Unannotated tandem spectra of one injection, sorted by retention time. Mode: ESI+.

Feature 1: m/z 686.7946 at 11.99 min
135.001  3.5; 380.242  3.9; 525.357  4.5; 554.374  3.9; 559.525  5.8; 621.417  3.2; 671.104  4.9; 686.796  100.0

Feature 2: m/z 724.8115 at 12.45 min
135.003  8.9; 365.220  6.7; 685.439  8.5; 706.473  7.2; 722.482  9.8; 724.809  100.0

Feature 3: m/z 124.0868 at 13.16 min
62.931  3.5; 83.061  26.1; 107.062  7.1; 122.086  3.8; 124.087  100.0

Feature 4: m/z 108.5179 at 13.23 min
57.938  63.8; 88.004  32.3; 97.011  74.8; 99.947  100.0

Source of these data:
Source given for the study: food fermentation metagenome
Mass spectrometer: maXis
Preparation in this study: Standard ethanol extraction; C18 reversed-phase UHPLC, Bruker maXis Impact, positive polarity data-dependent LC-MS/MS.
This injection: method: maXis Impact, C18 RP-UHPLC, positive mode LC-MS/MS; dose: 10 uL injection; extract: ethanol
Title: GFOP - Food - Plate4 fermented
